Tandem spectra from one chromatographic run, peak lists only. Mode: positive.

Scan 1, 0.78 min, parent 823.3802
409.174  19, 437.193  100, 823.374  47

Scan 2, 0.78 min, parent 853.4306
437.193  68, 438.197  100, 439.200  67

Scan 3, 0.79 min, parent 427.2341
59.062  14, 101.115  7, 427.229  100

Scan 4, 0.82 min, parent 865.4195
437.192  20, 451.210  100, 453.165  4, 865.408  21

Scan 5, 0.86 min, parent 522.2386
260.989  6, 337.025  15, 393.088  43, 437.189  2, 437.201  6,
449.149  100, 460.181  5, 505.209  10, 505.244  2, 522.241  24

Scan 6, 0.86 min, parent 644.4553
230.249  100, 459.268  2, 459.295  4, 644.455  25

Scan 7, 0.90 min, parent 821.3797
407.181  100, 437.193  95, 479.243  3, 821.383  40

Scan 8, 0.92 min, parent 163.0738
51.028  8, 77.041  44, 105.034  100, 163.076  59

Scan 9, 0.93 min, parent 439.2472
100.111  5, 119.087  82, 133.065  44, 214.957  12, 223.167  13,
260.051  18, 261.115  41, 421.332  12, 439.246  100

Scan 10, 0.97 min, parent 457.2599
59.065  13, 88.115  6, 119.085  13, 133.100  15, 161.133  18,
161.149  4, 180.975  4, 337.200  34, 440.277  7, 457.261  100

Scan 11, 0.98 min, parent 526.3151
100.112  14, 119.090  3, 365.130  10, 365.154  12, 425.186  11,
427.214  11, 469.125  3, 509.191  3, 509.381  19, 526.315  100

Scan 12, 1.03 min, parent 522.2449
256.269  7, 289.157  10, 337.037  18, 380.125  15, 393.072  10,
393.091  42, 423.221  9, 449.145  85, 505.228  100, 522.243  43

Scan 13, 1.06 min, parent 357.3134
59.059  6, 59.065  23, 145.103  14, 228.048  26, 284.114  17,
284.120  10, 289.152  19, 340.174  100, 340.234  14, 357.313  36

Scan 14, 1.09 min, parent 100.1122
53.041  4, 55.058  100, 83.088  73, 100.114  66

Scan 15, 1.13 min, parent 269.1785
80.975  5, 98.985  89, 100.990  100, 155.046  11, 156.052  7,
157.053  23, 209.124  8, 212.107  7, 213.113  25, 269.178  43

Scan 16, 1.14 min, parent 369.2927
98.989  8, 100.078  9, 100.110  26, 102.129  100, 103.131  59,
119.083  43, 159.114  11, 229.100  9, 268.162  28, 269.183  23

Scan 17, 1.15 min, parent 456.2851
59.063  17, 60.066  3, 88.077  4, 119.088  1, 156.136  20,
356.974  2, 369.219  2, 397.200  4, 421.327  11, 456.282  100

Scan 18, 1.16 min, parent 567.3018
104.108  4, 289.152  45, 301.141  100, 362.266  4, 384.253  5,
447.163  10, 508.248  32, 508.272  11

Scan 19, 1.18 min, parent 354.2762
88.077  25, 88.114  100, 98.985  10, 155.048  6, 211.108  4,
267.173  13, 354.276  48

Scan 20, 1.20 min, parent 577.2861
59.063  7, 337.275  12, 358.152  4, 450.209  15, 460.178  17,
460.197  7, 478.196  100, 483.138  5, 517.196  5, 577.285  44

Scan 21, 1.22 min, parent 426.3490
60.083  6, 83.087  9, 100.113  100, 133.064  15, 134.067  10,
156.087  5, 234.121  6, 292.159  4, 385.170  8, 426.347  88

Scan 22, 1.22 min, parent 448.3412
85.032  4, 88.074  3, 144.101  4, 285.238  5, 336.049  3,
347.169  3, 375.110  5, 392.113  3, 431.173  25, 448.340  100

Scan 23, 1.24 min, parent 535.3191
206.113  40, 256.965  16, 274.177  100, 329.056  18, 368.148  70,
414.959  22, 436.214  70, 436.223  34, 494.095  43, 494.313  29

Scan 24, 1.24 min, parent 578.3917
104.107  2, 184.073  16, 502.328  6, 520.339  100, 578.393  13

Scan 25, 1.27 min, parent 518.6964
83.089  9, 88.114  46, 100.111  20, 100.121  29, 119.089  43,
415.220  100, 455.187  21, 459.233  84, 500.313  44

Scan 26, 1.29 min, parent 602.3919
104.107  3, 184.073  12, 526.326  7, 544.340  100, 602.392  12

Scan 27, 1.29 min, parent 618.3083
104.110  3, 162.945  2, 319.193  7, 443.186  2, 499.207  4,
502.258  8, 558.158  2, 558.288  18, 559.172  7, 618.309  100

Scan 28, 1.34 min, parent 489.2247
59.063  22, 105.069  1, 120.089  1, 133.062  4, 249.110  2,
416.211  3, 416.236  1, 472.277  6, 489.229  100

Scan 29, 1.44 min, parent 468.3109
100.112  38, 119.087  12, 369.190  13, 369.211  21, 433.357  18,
451.348  9, 468.312  100

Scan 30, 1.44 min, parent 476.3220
74.098  63, 119.086  3, 271.205  2, 375.111  8, 393.232  8,
431.171  77, 435.127  9, 476.320  100

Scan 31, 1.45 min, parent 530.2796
55.062  7, 83.088  14, 100.112  82, 103.046  5, 203.189  5,
317.270  9, 389.266  100, 431.180  3, 431.193  8, 471.244  49

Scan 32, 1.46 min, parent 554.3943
184.073  31, 478.333  6, 496.339  100, 554.393  13

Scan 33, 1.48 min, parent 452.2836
83.084  19, 100.112  99, 157.100  11, 157.111  6, 239.140  28,
417.330  23, 435.156  5, 452.278  100

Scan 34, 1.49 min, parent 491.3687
88.078  21, 88.113  26, 89.076  4, 89.084  2, 89.116  7,
409.231  2, 425.222  3, 431.162  3, 473.369  2, 491.369  100

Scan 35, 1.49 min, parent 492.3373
88.078  44, 88.113  38, 363.164  57, 363.184  24, 419.235  53,
432.172  27, 447.170  27, 475.281  100, 475.306  51, 492.334  64

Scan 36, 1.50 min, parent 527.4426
59.061  16, 59.079  3, 100.111  4, 104.109  16, 184.075  6,
386.282  4, 497.785  4, 510.313  14, 510.387  9, 527.439  100

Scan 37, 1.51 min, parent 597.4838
59.062  7, 104.108  7, 184.072  19, 480.336  7, 496.342  66,
497.344  57, 498.344  100, 518.326  7, 535.289  23, 597.475  69

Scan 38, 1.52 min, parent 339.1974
98.974  11, 133.067  69, 158.992  4, 159.002  9, 189.129  100,
219.021  7, 219.055  7, 240.094  4, 256.967  8, 339.202  12

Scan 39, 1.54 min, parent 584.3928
184.080  10, 298.124  6, 421.228  32, 485.285  9, 496.320  8,
496.339  25, 497.342  100, 524.330  16, 549.468  13, 584.391  49

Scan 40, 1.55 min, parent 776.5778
184.069  2, 496.347  5, 518.314  3, 591.354  5, 616.173  32,
617.180  100, 716.276  10, 718.433  5, 759.543  3, 776.572  96

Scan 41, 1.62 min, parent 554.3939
104.108  3, 184.073  14, 478.329  7, 496.340  100, 554.393  11

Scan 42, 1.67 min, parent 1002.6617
104.107  3, 496.334  6, 518.324  23, 522.340  6, 522.367  4,
534.287  4, 616.162  4, 674.225  3, 991.680  7, 1002.660  100

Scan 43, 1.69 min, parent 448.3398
133.086  27, 225.042  9, 340.207  17, 348.722  27, 389.270  27,
403.229  15, 431.170  13, 431.211  87, 431.286  16, 448.341  100

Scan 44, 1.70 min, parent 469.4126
89.061  20, 133.085  28, 134.090  11, 177.113  11, 283.176  83,
284.179  100, 397.344  8, 415.355  29, 433.367  29, 452.369  63

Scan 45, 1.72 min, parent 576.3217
100.113  14, 165.030  6, 183.043  11, 229.002  37, 379.107  12,
417.161  5, 435.171  100, 477.218  97, 559.296  8, 576.322  92

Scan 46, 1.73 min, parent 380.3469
89.061  17, 133.086  16, 151.100  4, 177.115  2, 195.123  100,
297.199  2, 363.310  58

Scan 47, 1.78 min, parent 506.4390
83.089  3, 100.112  19, 365.299  2, 402.246  5, 415.217  5,
447.266  4, 461.168  6, 488.401  6, 489.231  3, 506.444  100

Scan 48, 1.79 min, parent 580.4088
104.107  2, 184.073  11, 504.346  6, 522.356  100, 580.407  15

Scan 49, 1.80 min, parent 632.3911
100.115  4, 184.074  4, 413.184  4, 533.273  5, 533.294  9,
570.172  5, 572.181  4, 574.375  8, 615.190  6, 632.393  100

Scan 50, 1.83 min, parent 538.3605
100.114  38, 259.015  48, 439.254  43, 465.183  27, 478.191  60,
480.346  100, 485.403  15, 503.406  28, 521.417  13, 538.356  90

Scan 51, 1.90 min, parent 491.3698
117.009  4, 147.021  4, 165.031  10, 183.040  15, 198.989  2,
229.002  41, 379.109  9, 435.169  100

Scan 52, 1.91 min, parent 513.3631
104.108  4, 184.069  9, 185.075  7, 186.076  6, 187.083  3,
393.175  3, 432.384  4, 457.152  100, 495.361  11, 513.362  88

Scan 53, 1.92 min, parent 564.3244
100.113  23, 235.146  51, 237.155  9, 313.130  9, 331.146  35,
413.190  8, 465.199  9, 465.226  17, 504.289  11, 564.322  100

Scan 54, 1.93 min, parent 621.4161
100.112  4, 184.071  7, 213.052  3, 259.013  7, 409.118  4,
465.181  21, 466.188  26, 522.252  7, 522.355  25, 621.419  100

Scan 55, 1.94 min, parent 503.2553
83.052  7, 227.043  6, 313.116  56, 339.165  7, 447.191  100

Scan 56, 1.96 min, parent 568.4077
104.108  3, 184.074  14, 492.345  8, 510.355  100, 568.408  12

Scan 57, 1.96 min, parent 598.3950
184.069  19, 327.221  7, 371.216  11, 435.241  34, 510.338  8,
511.359  100, 520.103  8, 532.325  9, 538.343  9, 548.311  9

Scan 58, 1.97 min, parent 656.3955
100.113  15, 119.082  6, 421.207  4, 423.214  4, 541.370  19,
557.266  5, 557.299  17, 557.331  6, 594.168  5, 656.387  100

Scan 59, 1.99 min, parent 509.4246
100.114  35, 104.108  40, 105.111  30, 184.074  31, 223.052  71,
379.095  44, 380.097  36, 397.065  49, 453.120  100, 492.230  67

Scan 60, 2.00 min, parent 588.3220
83.088  2, 100.114  20, 244.996  2, 321.025  1, 377.093  5,
433.153  35, 489.221  1, 532.253  2, 588.322  100

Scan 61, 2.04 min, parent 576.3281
88.078  3, 88.114  11, 119.086  21, 133.065  4, 263.128  9,
397.202  8, 411.183  4, 433.155  10, 531.275  49, 576.327  100

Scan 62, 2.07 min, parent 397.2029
119.087  74, 199.114  3, 263.127  19, 397.203  100

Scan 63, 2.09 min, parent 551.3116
119.086  13, 120.090  16, 133.065  6, 265.135  6, 399.208  6,
413.187  11, 490.221  6, 533.268  14, 534.281  100, 551.307  28

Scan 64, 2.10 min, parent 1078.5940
119.086  4, 307.117  3, 397.201  7, 411.180  4, 531.273  100,
548.300  43, 589.325  3, 590.328  4

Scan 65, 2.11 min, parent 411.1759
105.073  5, 133.064  41, 133.078  8, 277.109  8, 310.169  75,
351.215  13, 411.176  100

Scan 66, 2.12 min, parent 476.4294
100.112  23, 295.194  38, 296.198  69, 355.214  10, 355.248  3,
356.219  24, 356.253  4, 416.279  4, 459.296  6, 476.431  100

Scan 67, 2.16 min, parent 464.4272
88.114  11, 171.139  100, 292.301  59, 310.312  33, 401.337  10,
411.328  17, 429.340  17, 446.304  42, 447.355  17, 464.422  30

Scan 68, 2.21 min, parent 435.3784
59.065  100, 117.008  40, 147.023  45, 221.140  55, 229.001  63,
308.178  65, 352.154  70, 352.192  70, 352.214  52, 377.200  90

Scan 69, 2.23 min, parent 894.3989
521.136  6, 594.171  14, 638.156  100, 656.174  2, 894.398  95

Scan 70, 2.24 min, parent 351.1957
89.059  21, 133.086  5, 151.096  79, 152.097  13, 298.922  28,
310.167  100, 334.308  22, 351.198  48

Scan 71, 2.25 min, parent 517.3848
215.147  5, 223.046  4, 237.143  13, 239.161  5, 279.109  6,
350.175  5, 405.125  13, 457.198  6, 461.184  38, 517.382  100

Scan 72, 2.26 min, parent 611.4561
184.074  12, 280.232  5, 295.197  32, 403.360  3, 506.364  4,
524.373  100, 551.436  22, 558.455  8, 576.469  10, 594.485  10

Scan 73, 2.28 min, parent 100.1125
53.042  4, 55.058  100, 83.088  74, 100.115  58

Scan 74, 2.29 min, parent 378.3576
55.054  2, 83.087  3, 100.112  10, 201.048  12, 255.981  2,
256.961  6, 257.970  7, 279.095  100, 378.355  9

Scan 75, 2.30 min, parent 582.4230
104.107  2, 184.074  12, 506.361  7, 524.371  100, 582.425  13

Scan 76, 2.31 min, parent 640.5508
100.114  10, 279.229  6, 405.382  4, 435.354  3, 559.468  6,
577.478  15, 580.290  6, 595.483  4, 623.273  5, 640.550  100

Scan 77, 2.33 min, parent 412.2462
83.089  12, 100.113  100, 134.074  3, 412.252  85

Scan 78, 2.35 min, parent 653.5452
59.063  11, 123.095  2, 184.075  4, 185.075  2, 371.240  5,
524.385  4, 525.372  6, 636.295  1, 653.547  100

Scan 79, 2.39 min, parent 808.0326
104.107  2, 487.281  28, 546.352  100, 808.036  22

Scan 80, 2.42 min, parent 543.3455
104.106  8, 341.311  3, 459.214  4, 483.194  6, 484.257  5,
504.817  2, 506.328  5, 506.359  9, 513.807  5, 543.344  100

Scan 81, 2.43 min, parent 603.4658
321.211  100, 434.161  3, 603.468  65

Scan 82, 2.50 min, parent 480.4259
100.116  13, 239.149  33, 266.999  8, 417.369  14, 420.170  10,
420.196  8, 427.352  8, 445.359  13, 463.378  41, 480.420  100

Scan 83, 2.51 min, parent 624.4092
59.062  47, 100.111  4, 525.381  20, 562.317  14, 564.365  3,
624.407  100

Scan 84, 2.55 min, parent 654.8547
337.023  4, 393.085  4, 469.118  2, 525.179  13, 526.184  2,
581.243  47, 582.246  12, 637.306  100, 638.309  39

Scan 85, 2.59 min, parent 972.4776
581.245  14, 637.305  100, 638.307  2, 654.333  27, 972.480  21

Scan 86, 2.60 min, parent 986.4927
581.234  22, 617.192  9, 637.311  100, 654.302  6, 654.330  18,
654.355  9, 659.281  5, 660.292  6, 682.359  67, 986.492  60

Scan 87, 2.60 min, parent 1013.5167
100.113  3, 525.181  2, 581.242  13, 637.304  100, 638.307  2,
654.332  21, 736.410  89, 737.411  3, 974.929  3, 1013.519  27

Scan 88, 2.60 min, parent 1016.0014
100.115  3, 637.305  6, 638.316  4, 659.284  100, 660.292  4,
736.411  75, 737.403  2, 738.416  5, 1015.991  62

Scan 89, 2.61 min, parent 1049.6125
413.323  100, 659.293  4, 724.380  11, 725.378  10, 725.421  6,
726.403  4, 736.404  19, 737.415  21, 738.420  6, 929.533  7

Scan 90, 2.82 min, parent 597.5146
59.064  40, 281.248  46, 317.270  28, 403.360  27, 404.362  100,
455.139  31, 537.284  28, 544.372  27, 562.493  48, 579.499  68

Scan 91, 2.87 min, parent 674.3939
100.114  15, 335.183  3, 377.096  10, 433.154  43, 532.260  9,
557.161  3, 575.275  4, 614.182  84, 616.179  49, 674.398  100

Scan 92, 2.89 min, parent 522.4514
100.113  12, 104.110  7, 184.074  25, 393.303  6, 449.145  8,
469.408  49, 487.415  48, 504.347  11, 505.425  96, 522.448  100

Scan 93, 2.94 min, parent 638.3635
100.113  19, 159.079  1, 337.023  1, 483.195  3, 539.239  2,
539.259  6, 553.256  3, 581.257  1, 582.245  9, 638.359  100

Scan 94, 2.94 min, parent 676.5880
100.113  21, 101.116  2, 132.141  2, 184.072  7, 557.165  8,
559.469  2, 616.177  88, 616.426  6, 676.586  100

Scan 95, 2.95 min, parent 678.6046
100.112  21, 124.996  2, 184.072  71, 600.443  2, 618.174  14,
618.194  4, 618.426  4, 618.449  6, 642.465  9, 678.600  100

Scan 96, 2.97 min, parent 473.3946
59.065  100, 88.079  37, 88.108  12, 390.227  25, 473.388  87

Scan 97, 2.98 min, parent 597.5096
281.248  35, 317.266  24, 537.274  37, 544.488  36, 561.485  45,
562.491  100, 579.496  62, 579.523  28, 580.502  49, 597.517  53

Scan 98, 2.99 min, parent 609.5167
59.063  11, 100.111  12, 167.068  14, 309.272  10, 309.292  9,
310.279  17, 433.364  100, 549.333  18, 592.439  40, 609.514  71

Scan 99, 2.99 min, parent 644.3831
100.115  2, 183.039  6, 229.003  18, 379.109  8, 435.170  100,
459.270  3, 531.268  2, 545.280  53, 644.386  92

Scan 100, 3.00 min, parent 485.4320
83.087  5, 100.112  65, 334.211  3, 485.435  100

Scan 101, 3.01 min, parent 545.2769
165.033  10, 183.044  18, 229.003  33, 361.102  7, 379.113  3,
417.147  4, 435.171  100, 545.280  36

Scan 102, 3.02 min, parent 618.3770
88.077  28, 88.114  28, 119.086  28, 263.129  12, 397.197  16,
411.185  9, 531.275  100, 558.164  5, 559.165  5, 559.196  5

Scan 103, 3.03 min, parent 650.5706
55.058  1, 100.115  15, 184.074  14, 279.230  2, 352.189  4,
370.186  26, 551.457  15, 590.379  4, 650.567  100

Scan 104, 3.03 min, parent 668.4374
59.064  11, 100.112  3, 273.256  5, 608.332  4, 651.303  9,
668.447  100

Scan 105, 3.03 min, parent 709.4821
83.084  2, 100.113  20, 184.076  4, 427.186  2, 709.489  100

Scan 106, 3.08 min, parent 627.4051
59.062  14, 167.071  10, 219.173  71, 433.386  16, 434.377  49,
434.402  26, 480.238  12, 567.227  29, 567.391  21, 610.404  100

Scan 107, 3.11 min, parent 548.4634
119.086  31, 133.064  5, 263.125  10, 307.116  6, 397.199  12,
411.181  8, 531.273  100, 531.430  3, 531.450  3, 548.467  8

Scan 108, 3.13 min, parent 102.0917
58.068  12, 60.048  97, 60.083  11, 72.083  3, 74.099  10,
102.094  100

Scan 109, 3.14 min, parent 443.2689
309.210  54, 323.227  100, 383.245  34

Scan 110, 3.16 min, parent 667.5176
88.078  2, 309.208  21, 323.227  21, 365.236  2, 383.243  4,
607.498  15, 665.363  1, 667.520  100

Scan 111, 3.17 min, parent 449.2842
59.061  8, 117.008  2, 147.020  23, 159.024  5, 243.007  6,
243.020  6, 367.285  100, 389.253  28, 389.280  8, 393.068  8

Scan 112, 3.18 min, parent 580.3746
184.074  7, 219.176  100, 440.123  11, 520.240  36

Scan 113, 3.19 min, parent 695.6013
100.113  4, 116.107  6, 329.242  3, 350.306  5, 351.308  100,
580.537  30, 635.406  5, 635.460  13, 635.505  2, 695.600  22

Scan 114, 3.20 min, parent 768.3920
131.050  10, 395.295  97, 413.310  27, 423.269  10, 431.103  11,
553.320  9, 571.322  45, 589.329  22, 589.352  12, 768.393  100

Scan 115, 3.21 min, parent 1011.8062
309.212  2, 635.485  3, 667.521  77, 727.537  17, 951.637  15,
951.695  9, 951.741  3, 1011.805  100

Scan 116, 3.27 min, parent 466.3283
100.114  5, 169.024  5, 198.120  3, 263.009  5, 367.151  3,
406.228  6, 421.276  10, 431.088  8, 449.139  9, 466.329  100

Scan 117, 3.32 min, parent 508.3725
88.077  92, 88.114  100, 100.114  11, 229.002  4, 299.972  6,
425.240  3, 435.229  3, 447.176  3, 448.206  4, 508.377  73

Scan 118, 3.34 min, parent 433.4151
100.114  89, 101.114  12, 107.085  2, 119.086  18, 398.202  9,
415.370  10, 416.245  19, 433.409  100

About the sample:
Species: Homo sapiens
Run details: method: reversed-phase LC-MS, positive mode, QTOF; treatment: rest; clinical group: scleroderma with PAH; material: plasma
Title: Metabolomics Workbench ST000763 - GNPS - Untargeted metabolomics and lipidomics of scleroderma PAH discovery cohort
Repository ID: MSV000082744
